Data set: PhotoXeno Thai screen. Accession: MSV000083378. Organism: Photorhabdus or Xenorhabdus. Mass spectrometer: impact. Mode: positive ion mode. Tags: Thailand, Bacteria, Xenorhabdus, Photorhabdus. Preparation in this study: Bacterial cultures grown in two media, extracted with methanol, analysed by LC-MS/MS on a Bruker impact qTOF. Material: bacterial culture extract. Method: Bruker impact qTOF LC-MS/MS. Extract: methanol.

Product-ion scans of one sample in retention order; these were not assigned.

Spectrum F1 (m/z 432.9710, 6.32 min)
378.9532 8
379.2889 5
399.2884 4
404.9572 51
405.2917 35
405.9590 4
408.9571 17
409.2906 14
414.9609 100
415.2950 74
415.9633 8
420.9642 46
421.2987 31
426.9679 23
427.3016 16
432.9709 15

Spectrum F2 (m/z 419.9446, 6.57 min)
127.1475 34
129.1023 47
144.0794 56
149.0224 78
361.2726 43
379.2859 42
395.9457 45
396.2811 53
400.2819 35
405.9498 35
406.2888 42
406.9549 38
411.9531 47
412.2909 48
416.2729 35
417.2892 55
417.9626 100
418.2953 88

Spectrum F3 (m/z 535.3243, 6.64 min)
102.0662 7
124.0792 5
133.0851 18
146.0924 5
155.0984 7
177.1121 13
199.1250 6
221.1378 6
243.1512 5
281.0993 100
282.1027 7

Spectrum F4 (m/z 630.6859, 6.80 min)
102.0667 6
124.0795 10
133.0852 38
144.0760 19
146.0931 8
155.0979 10
166.0900 20
177.1117 22
188.1031 16
199.1240 7
210.1156 11
221.1376 11
232.1292 8
243.1496 5
254.1416 8
327.1413 100
328.1450 16
630.6846 23

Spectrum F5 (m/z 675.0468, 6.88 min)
124.0797 10
133.0849 45
144.0763 19
166.0900 22
177.1123 26
188.1026 18
210.1163 15
221.1379 16
232.1299 12
254.1419 11
303.0247 27
319.0203 13
321.0353 10
334.9970 10
381.0022 100
382.0049 25
382.9991 15
675.0471 30

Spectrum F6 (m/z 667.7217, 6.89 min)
102.0666 12
124.0796 11
133.0853 44
146.0929 10
155.0983 16
177.1124 30
199.1248 13
221.1380 19
243.1513 10
265.1640 11
303.0251 22
319.0200 8
321.0352 7
334.9970 8
353.0082 8
379.0071 8
381.0026 100
382.0051 14

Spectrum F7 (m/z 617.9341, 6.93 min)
100.0201 12
102.0656 37
124.0798 34
132.0659 12
133.0853 100
144.0773 16
146.0260 30
146.0925 33
155.0983 26
168.1061 11
177.1126 65
199.1243 14
221.1384 24
254.1418 10
559.9142 12
615.4285 11
616.4336 9
617.9374 15

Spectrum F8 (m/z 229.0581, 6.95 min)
155.0603 9
156.0676 15
166.0524 12
184.0630 100
185.0667 12
194.0594 6
212.0581 74
213.0617 10
229.0611 21

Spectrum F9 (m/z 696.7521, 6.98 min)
102.0662 15
117.0897 20
124.0808 24
133.0854 100
146.0925 44
155.0995 47
157.0844 10
166.0905 16
168.1059 14
170.0820 13
177.1118 70
188.0996 10
195.2258 11
199.1239 27
221.1382 48
243.1523 22
265.1627 14
281.0999 20

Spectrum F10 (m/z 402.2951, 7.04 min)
97.0994 6
101.1059 9
129.1015 100
130.0854 92
131.0898 5
141.1011 6
147.1121 82
148.1152 6
181.1586 15
186.1238 9
187.1071 6
204.1339 42
210.1840 7
256.1909 6
384.2847 7
402.2956 61

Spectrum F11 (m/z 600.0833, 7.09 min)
102.0662 35
117.0898 6
124.0797 44
133.0850 100
144.0764 9
146.0928 32
155.0984 33
166.0899 13
168.1066 16
177.1118 65
188.1023 9
190.1203 8
199.1250 27
210.1153 7
221.1380 34
243.1513 16
265.1641 13
309.1906 5

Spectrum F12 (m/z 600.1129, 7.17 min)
102.0663 49
117.0895 22
124.0802 57
133.0854 100
144.0759 11
146.0267 12
146.0925 40
155.0987 39
166.0896 16
168.1075 19
177.1115 65
188.1027 19
199.1260 19
210.1173 9
221.1378 35
232.1248 9
243.1506 14
265.1638 16

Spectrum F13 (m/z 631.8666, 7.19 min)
102.0661 33
117.0897 7
124.0797 37
133.0850 100
144.0760 7
146.0931 32
155.0984 26
166.0901 9
168.1076 15
177.1119 67
190.1207 10
199.1252 25
212.1323 7
221.1377 31
243.1511 21
265.1649 18
287.1776 6
309.1896 7

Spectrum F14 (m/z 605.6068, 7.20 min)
102.0658 22
117.0899 13
124.0793 38
133.0851 100
144.0767 13
146.0266 7
146.0928 26
155.0982 24
168.1071 10
177.1123 53
188.1034 17
199.1254 12
210.1162 6
221.1384 21
232.1298 8
243.1528 10
254.1432 10
265.1616 9

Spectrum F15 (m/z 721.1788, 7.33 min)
102.0658 37
117.0895 14
124.0801 31
131.0690 11
133.0852 100
144.0755 11
146.0933 37
155.0983 23
166.0902 24
168.1076 19
177.1120 75
188.1024 16
199.1252 40
210.1167 13
221.1379 29
243.1512 20
265.1647 27
309.1905 10

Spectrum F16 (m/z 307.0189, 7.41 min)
98.0050 9
100.9500 10
104.9989 8
120.0434 11
129.1010 5
141.9772 23
175.0324 11
203.0273 100
204.0306 12
205.0228 5
219.9884 66
220.9911 9
221.9845 6
229.0427 6
261.0149 71
262.0180 11
263.0136 5
307.0207 31

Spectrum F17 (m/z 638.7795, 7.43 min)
102.0662 41
117.0899 11
124.0796 53
133.0854 100
144.0762 12
146.0930 36
155.0981 32
166.0905 17
168.1067 18
177.1121 64
188.1026 15
190.1201 10
199.1252 21
210.1158 8
221.1383 30
232.1297 9
243.1518 14
265.1646 15

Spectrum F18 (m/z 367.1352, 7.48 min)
124.9900 3
143.0005 1
195.0626 22
196.0662 2
281.0996 31
282.1031 3
367.1363 100

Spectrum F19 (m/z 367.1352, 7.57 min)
100.1107 4
124.9899 2
195.0626 35
196.0662 2
281.0997 54
282.1033 6
367.1364 100

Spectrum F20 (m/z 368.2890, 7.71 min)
129.1011 5
195.0628 52
196.0663 5
281.0999 100
282.1040 10

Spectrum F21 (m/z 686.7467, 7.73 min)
102.0659 67
111.0732 7
124.0789 41
133.0854 100
144.0762 22
146.0922 35
155.0979 21
166.0895 14
168.1076 14
177.1120 44
188.1021 10
190.1199 11
199.1246 9
232.1298 7
683.3777 11
683.6403 9
683.8986 9
684.3909 6

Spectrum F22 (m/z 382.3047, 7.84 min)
100.1101 28
128.1062 100
129.1050 6
136.9738 11
156.1017 36
283.2018 5

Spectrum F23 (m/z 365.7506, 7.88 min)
110.0960 5
129.1004 11
144.0796 6
195.0623 56
196.0668 10
281.0991 100
282.1018 12
283.1125 6

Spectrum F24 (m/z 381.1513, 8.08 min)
129.1012 4
195.0628 51
196.0658 6
209.0788 40
210.0811 4
281.0998 43
282.1030 5
295.1154 100
296.1209 14
379.2036 4
381.1517 95

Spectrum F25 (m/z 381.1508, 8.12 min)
195.0626 48
196.0668 5
209.0789 48
210.0816 4
281.0993 22
295.1153 100
296.1181 15
381.1518 88

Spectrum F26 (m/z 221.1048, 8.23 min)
143.0595 32
144.0623 3
161.0705 2
206.0837 3
221.1071 100

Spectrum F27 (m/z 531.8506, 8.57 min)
99.0790 6
102.0662 69
117.0899 10
124.0797 65
133.0851 100
134.0889 6
144.0767 16
146.0934 31
155.0985 20
166.0900 14
168.1069 15
177.1117 51
188.1030 10
190.1197 7
199.1250 10
210.1164 6
221.1384 15
265.1642 6

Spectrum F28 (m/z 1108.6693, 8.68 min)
102.0670 28
133.0847 65
166.0901 27
177.1116 64
212.1391 31
231.1142 33
250.1755 52
256.1662 28
357.2193 30
395.1674 34
395.2638 28
583.3771 34
610.3450 27
751.5026 33
765.5023 27
853.4542 30
937.6425 27
1108.6665 100

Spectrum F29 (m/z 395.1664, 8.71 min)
100.1108 3
101.0587 3
107.0474 7
129.1009 4
135.1139 3
149.0208 5
149.0585 6
163.1122 8
195.0623 41
196.0646 4
219.1759 3
223.0942 35
267.1227 6
281.0989 42
282.1012 10
309.1306 61
310.1369 9
395.1675 100

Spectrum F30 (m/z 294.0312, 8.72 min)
100.0197 18
102.9651 11
112.0214 25
114.0361 14
119.9924 53
120.0445 23
141.0712 14
142.0320 15
151.9589 11
152.0658 12
173.0693 17
177.9995 14
178.0329 37
179.0372 23
190.0324 100
191.0349 12
199.0428 12
243.0227 18
